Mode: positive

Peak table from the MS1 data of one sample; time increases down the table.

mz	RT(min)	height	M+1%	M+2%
237.074	0.07	4.4e3	-	-
218.151	0.07	1.5e4	-	-
239.966	0.08	3.2e3	-	-
239.969	0.10	3.4e3	-	-
273.955	0.11	1.3e4	-	-
232.930	0.12	5.5e3	-	-
220.169	0.12	4.0e3	-	-
231.907	0.12	4.3e3	-	-
220.166	0.16	4.0e3	-	-
239.969	0.16	3.5e3	-	-
255.013	0.16	3.2e3	-	-
146.976	0.18	3.3e3	-	-
218.977	0.19	4.2e3	-	-
271.916	0.20	3.4e3	-	-
272.936	0.22	5.2e3	-	-
126.990	0.22	4.0e3	-	-
218.977	0.22	4.0e3	-	-
231.910	0.23	4.7e3	-	-
220.166	0.23	3.7e3	18	-
232.930	0.26	5.3e3	-	-
299.115	0.26	4.4e3	-	-
139.988	0.26	2.0e4	-	-
305.151	0.26	1.7e4	16	37
259.143	0.26	1.3e4	10	-
301.115	0.26	8.8e3	-	-
303.114	0.26	7.4e3	-	-
322.141	0.26	6.8e3	-	-
98.961	0.26	5.7e3	-	-
271.916	0.26	3.9e3	-	-
293.122	0.27	1.1e4	12	-
85.089	0.27	4.6e3	-	-
305.150	0.30	1.9e4	-	-
259.143	0.30	1.3e4	-	-
307.145	0.30	7.6e3	-	-
187.057	0.30	2.3e4	16	11
141.139	0.30	1.2e4	10	-
341.103	0.30	5.7e3	-	-
186.036	0.30	4.1e3	-	-
127.123	0.30	3.6e3	-	-
257.979	0.31	2.8e4	-	-
151.036	0.31	2.7e4	15	13
239.969	0.31	2.4e4	-	-
82.014	0.31	2.3e4	-	-
198.941	0.31	2.0e4	17	-
169.045	0.31	1.6e4	-	-
301.037	0.31	1.4e4	34	-
146.030	0.31	1.2e4	-	-
245.234	0.31	1.1e4	-	-
323.094	0.31	7.6e3	28	59
258.985	0.31	7.0e3	-	-
168.566	0.31	7.0e3	-	-
126.998	0.31	7.0e3	-	-
124.041	0.31	6.8e3	-	-
125.037	0.31	6.4e3	-	-
300.078	0.31	6.2e3	-	-
274.968	0.31	5.8e3	-	-
145.008	0.31	5.4e3	-	-
159.561	0.31	4.8e3	-	-
256.954	0.31	4.6e3	-	-
310.187	0.31	4.3e3	-	-
275.987	0.31	4.2e3	-	-
239.035	0.31	3.8e3	-	-
216.950	0.31	8.7e3	-	-
240.968	0.31	5.4e3	-	-
73.532	0.31	5.1e3	-	-
109.075	0.31	5.0e3	-	-
126.103	0.31	4.2e3	-	-
95.059	0.31	3.6e3	-	-
342.103	0.31	3.3e3	-	-
84.080	0.32	1.6e4	-	-
168.075	0.32	6.2e3	-	-
420.972	0.32	2.5e4	-	-
191.078	0.32	2.3e4	-	-
436.946	0.32	1.1e4	-	-
169.095	0.32	6.9e3	-	-
488.959	0.32	6.0e3	-	-
139.916	0.32	3.3e3	-	-
424.897	0.32	3.2e3	-	-
343.029	0.33	2.2e4	-	-
578.942	0.33	1.7e4	-	-
510.955	0.33	1.4e4	-	-
472.824	0.33	1.3e4	-	-
322.868	0.33	1.2e4	-	-
174.938	0.33	1.0e4	-	-
540.811	0.33	8.4e3	-	-
338.846	0.33	7.9e3	-	-
376.975	0.33	7.1e3	-	-
388.859	0.33	5.9e3	-	-
608.798	0.33	5.4e3	-	-
361.002	0.33	5.4e3	-	-
106.951	0.33	5.4e3	-	-
188.176	0.33	5.2e3	-	-
662.903	0.33	4.1e3	-	-
404.832	0.33	3.9e3	-	-
158.965	0.33	3.5e3	-	-
464.865	0.33	3.2e3	-	-
496.814	0.33	2.9e4	-	-
526.765	0.33	2.8e4	-	-
342.862	0.33	2.6e4	-	-
512.788	0.33	2.5e4	-	-
646.766	0.33	2.5e4	-	-
462.866	0.33	2.5e4	-	-
292.848	0.33	2.3e4	-	-
546.829	0.33	2.0e4	-	-
124.922	0.33	1.8e4	-	-
662.740	0.33	1.6e4	-	-
714.754	0.33	1.5e4	-	-
730.727	0.33	1.5e4	-	-
480.840	0.33	1.4e4	-	-
260.899	0.33	1.2e4	-	-
594.749	0.33	1.2e4	-	-
444.798	0.33	1.2e4	-	-
614.816	0.33	1.1e4	-	-
782.742	0.33	1.0e4	-	-
387.008	0.33	9.8e3	-	-
360.837	0.33	7.7e3	-	-
648.766	0.33	7.6e3	-	-
219.083	0.33	6.9e3	-	-
495.824	0.33	5.7e3	-	-
189.159	0.33	4.9e3	-	-
396.876	0.33	3.7e3	-	-
319.020	0.33	3.6e3	-	-
371.033	0.33	3.4e3	-	-
151.950	0.34	1.5e4	-	-
217.937	0.34	5.7e3	-	-
307.910	0.34	5.6e3	-	-
197.101	0.34	3.3e3	-	-
203.933	0.34	2.4e4	-	-
291.977	0.34	1.9e4	-	-
213.076	0.34	1.4e4	-	-
214.852	0.34	7.6e3	-	-
180.903	0.34	7.4e3	-	-
228.038	0.34	5.0e3	-	-
156.887	0.34	4.2e3	-	-
162.956	0.35	2.0e4	-	-
380.913	0.35	9.0e3	-	-
246.180	0.35	5.1e3	-	-
157.108	0.35	3.3e3	-	-
369.027	0.35	2.9e4	-	-
358.189	0.35	2.8e4	-	-
495.933	0.35	2.5e4	-	-
185.960	0.35	2.3e4	-	-
156.077	0.35	2.2e4	-	-
385.002	0.35	2.2e4	-	-
511.909	0.35	1.9e4	-	-
158.092	0.35	1.7e4	-	-
441.181	0.35	1.7e4	-	-
110.071	0.35	1.5e4	-	-
169.986	0.35	1.4e4	-	-
479.961	0.35	1.3e4	-	-
137.071	0.35	1.2e4	-	-
353.056	0.35	1.1e4	-	-
238.046	0.35	7.7e3	-	-
516.026	0.35	6.6e3	-	-
497.931	0.35	6.2e3	-	-
451.990	0.35	5.5e3	-	-
331.071	0.35	5.0e3	-	-
189.135	0.35	4.9e3	-	-
334.957	0.35	4.2e3	-	-
341.989	0.35	4.0e3	-	-
124.999	0.36	2.0e4	-	-
254.021	0.36	1.7e4	-	-
414.004	0.36	8.7e3	-	-
430.008	0.36	8.6e3	-	-
326.030	0.36	7.5e3	-	-
467.971	0.36	7.1e3	-	-
320.978	0.36	7.0e3	-	-
290.149	0.36	6.8e3	-	-
473.946	0.36	6.6e3	-	-
539.028	0.36	6.4e3	-	-
483.952	0.36	5.7e3	-	-
336.950	0.36	5.5e3	-	-
420.018	0.36	4.8e3	-	-
398.034	0.36	3.9e3	-	-
288.986	0.36	3.9e3	-	-
86.096	0.36	3.7e3	-	-
298.995	0.36	2.3e4	-	-
84.044	0.36	1.7e4	-	-
159.076	0.36	6.6e3	-	-
285.013	0.36	6.4e3	-	-
253.011	0.36	6.0e3	-	-
102.055	0.36	5.9e3	-	-
549.058	0.36	5.3e3	-	-
304.166	0.36	4.9e3	-	-
442.013	0.36	3.7e3	-	-
402.967	0.36	3.2e3	-	-
126.022	0.37	2.8e4	-	-
283.020	0.37	2.0e4	-	-
340.023	0.37	9.9e3	-	-
219.050	0.37	9.4e3	-	-
344.088	0.37	9.3e3	-	-
114.065	0.37	8.5e3	-	-
262.103	0.37	4.6e3	-	-
80.974	0.37	3.7e3	-	-
255.068	0.37	3.4e3	-	-
565.026	0.37	3.2e3	-	-
335.075	0.37	3.2e3	-	-
113.000	0.37	1.4e4	-	-
129.065	0.37	9.1e3	-	-
299.244	0.37	4.2e3	-	-
90.055	0.38	2.1e4	-	-
274.093	0.38	8.3e3	-	-
332.099	0.38	8.3e3	-	-
138.054	0.38	7.2e3	-	-
465.053	0.38	6.4e3	-	-
244.078	0.38	6.2e3	-	-
450.165	0.38	3.6e3	-	-
171.150	0.38	3.5e3	-	-
584.167	0.38	3.4e3	-	-
292.060	0.38	2.1e4	-	-
705.193	0.38	1.5e4	-	-
102.091	0.38	1.3e4	-	-
689.219	0.38	9.9e3	22	-
228.978	0.38	8.4e3	-	-
329.196	0.38	7.3e3	-	-
473.127	0.38	5.8e3	-	-
466.138	0.38	4.5e3	-	-
369.251	0.38	4.2e3	34	-
414.975	0.38	3.9e3	-	-
257.236	0.38	3.8e3	-	-
359.925	0.38	3.6e3	-	-
362.017	0.39	2.5e4	-	-
324.059	0.39	1.7e4	9	-
867.245	0.39	1.1e4	-	-
343.212	0.39	1.0e4	-	-
144.102	0.39	9.0e3	-	-
227.223	0.39	8.9e3	-	-
263.088	0.39	7.4e3	-	-
330.066	0.39	5.8e3	-	-
276.123	0.39	5.2e3	-	-
345.216	0.39	5.1e3	-	-
546.304	0.39	5.1e3	-	-
272.173	0.39	4.9e3	-	-
363.190	0.39	4.3e3	-	-
384.000	0.39	4.2e3	-	-
642.070	0.39	3.6e3	-	-
399.972	0.39	3.6e3	-	-
375.203	0.39	3.5e3	-	-
359.930	0.39	3.3e3	-	-
306.052	0.39	3.2e3	-	-
212.092	0.40	2.3e4	-	-
136.062	0.40	1.9e4	-	-
188.129	0.40	1.8e4	-	-
346.044	0.40	1.6e4	-	-
176.127	0.40	1.4e4	-	-
361.187	0.40	1.2e4	16	-
88.021	0.40	1.2e4	-	-
484.121	0.40	8.3e3	-	-
604.109	0.40	6.0e3	-	-
245.115	0.40	5.9e3	-	-
80.049	0.40	5.3e3	-	-
554.129	0.40	5.2e3	-	-
187.110	0.40	5.2e3	-	-
234.134	0.40	5.2e3	-	-
314.085	0.40	4.8e3	-	-
191.049	0.40	4.7e3	-	-
178.089	0.40	4.5e3	-	-
360.228	0.40	4.4e3	-	-
332.887	0.40	4.4e3	-	-
315.062	0.40	4.0e3	-	-
620.116	0.40	4.0e3	52	-
373.220	0.40	3.5e3	-	-
192.159	0.40	2.1e4	7	-
277.103	0.40	1.3e4	-	-
172.134	0.40	1.2e4	-	-
275.936	0.40	8.0e3	-	-
234.908	0.40	5.4e3	-	-
166.087	0.40	3.7e3	-	-
204.380	0.41	1.8e4	-	-
405.212	0.41	1.2e4	-	-
283.985	0.41	3.3e3	-	-
145.050	0.41	1.2e4	-	-
223.965	0.41	4.8e3	-	-
261.948	0.41	4.5e3	-	-
207.986	0.41	3.7e3	-	-
203.053	0.42	1.7e4	-	-
316.995	0.42	7.5e3	-	-
261.951	0.42	4.4e3	-	-
191.973	0.42	3.1e3	-	-
270.955	0.42	8.7e3	-	-
207.989	0.42	3.8e3	-	-
344.034	0.42	3.2e3	-	-
296.069	0.43	2.5e4	10	-
193.931	0.43	9.8e3	9	-
270.952	0.43	8.8e3	-	-
189.018	0.43	3.1e3	-	-
136.932	0.43	2.8e4	-	-
204.997	0.43	1.3e4	-	-
161.980	0.43	8.9e3	-	-
307.084	0.43	7.5e3	27	-
179.991	0.43	4.9e3	-	-
229.155	0.43	4.8e3	-	-
215.224	0.44	4.8e3	-	-
218.983	0.44	1.2e4	-	-
265.023	0.44	8.8e3	-	-
163.969	0.44	4.3e3	-	-
113.034	0.45	4.4e3	-	-
195.970	0.45	2.0e4	-	-
130.525	0.45	3.5e3	-	-
236.999	0.45	3.3e3	-	-
203.224	0.46	1.2e4	-	-
139.532	0.46	3.5e3	-	-
223.008	0.46	3.4e3	-	-
172.976	0.48	5.3e3	-	-
218.154	0.48	4.3e3	-	-
232.013	0.48	3.4e3	-	-
646.046	0.48	8.0e3	-	-
309.097	0.48	4.5e3	-	-
112.006	0.48	4.2e3	-	-
156.042	0.49	5.5e3	-	-
129.138	0.49	4.4e3	-	-
123.040	0.49	3.7e3	-	-
260.995	0.49	4.5e3	-	-
312.968	0.49	3.2e3	-	-
212.092	0.51	7.7e3	-	-
167.013	0.51	4.1e3	-	-
190.014	0.52	4.3e3	-	-
182.986	0.52	3.2e3	-	-
141.002	0.52	1.6e4	-	-
273.957	0.52	1.3e4	-	-
77.039	0.52	1.2e4	-	-
88.022	0.52	1.1e4	-	-
151.036	0.52	6.6e3	-	-
136.062	0.53	1.1e4	-	-
277.103	0.53	9.8e3	-	-
202.038	0.53	6.2e3	-	-
174.038	0.53	5.5e3	-	-
188.129	0.53	3.2e3	-	-
327.053	0.53	3.7e3	-	-
186.112	0.54	2.5e4	11	-
604.102	0.54	9.0e3	23	17
196.986	0.54	7.4e3	-	-
554.121	0.54	7.1e3	23	-
515.145	0.54	6.3e3	46	-
484.116	0.54	6.3e3	-	-
434.123	0.54	4.5e3	-	-
296.538	0.54	4.1e3	-	-
321.530	0.54	3.8e3	-	-
191.047	0.54	3.6e3	-	-
324.059	0.54	2.2e4	10	-
236.073	0.54	1.2e4	-	-
361.182	0.54	1.0e4	-	-
172.134	0.54	9.4e3	-	-
362.010	0.54	8.9e3	-	-
212.059	0.54	5.9e3	-	-
642.053	0.54	5.3e3	-	-
459.979	0.54	3.5e3	-	-
192.159	0.55	2.0e4	10	-
316.990	0.55	5.2e3	-	-
254.001	0.55	5.0e3	-	-
244.971	0.55	4.5e3	-	-
596.171	0.55	4.0e3	44	-
174.149	0.55	3.8e3	-	-
183.008	0.55	3.3e3	-	-
267.983	0.55	3.3e3	-	-
166.086	0.55	3.1e3	-	-
226.961	0.55	2.6e4	-	-
110.012	0.55	2.4e4	-	-
201.007	0.55	2.3e4	-	-
152.003	0.55	2.3e4	-	-
170.012	0.55	2.2e4	-	-
188.024	0.55	1.9e4	-	-
110.976	0.55	1.7e4	-	-
136.024	0.55	1.4e4	-	-
309.049	0.55	1.3e4	-	-
278.054	0.55	7.8e3	-	-
263.071	0.55	5.1e3	-	-
297.015	0.55	4.9e3	-	-
146.997	0.55	3.6e3	-	-
252.988	0.55	3.5e3	-	-
191.981	0.55	3.5e3	-	-
113.964	0.56	2.7e4	6	4
154.035	0.56	5.6e3	-	-
338.102	0.56	5.3e3	-	-
173.013	0.56	5.0e3	-	-
393.001	0.56	4.9e3	-	-
139.018	0.56	4.6e3	-	-
260.047	0.56	3.8e3	-	-
204.380	0.56	1.9e4	-	-
346.997	0.56	1.4e4	-	-
145.050	0.56	1.2e4	-	-
144.102	0.56	4.5e3	-	-
167.511	0.56	3.6e3	-	-
365.005	0.56	3.5e3	-	-
134.118	0.57	1.7e4	-	-
302.970	0.57	6.7e3	-	-
158.505	0.57	4.3e3	-	-
150.059	0.57	2.7e4	5	-
96.045	0.57	9.7e3	-	-
249.046	0.57	3.8e3	-	-
80.049	0.57	3.2e3	-	-
265.023	0.58	2.6e4	-	-
179.048	0.59	2.5e4	-	-
330.071	0.59	1.3e4	-	-
173.523	0.59	7.5e3	-	-
324.047	0.59	6.8e3	-	-
444.009	0.59	9.1e3	-	-
233.059	0.59	8.0e3	-	-
357.036	0.60	2.6e4	19	-
272.967	0.60	2.2e4	-	-
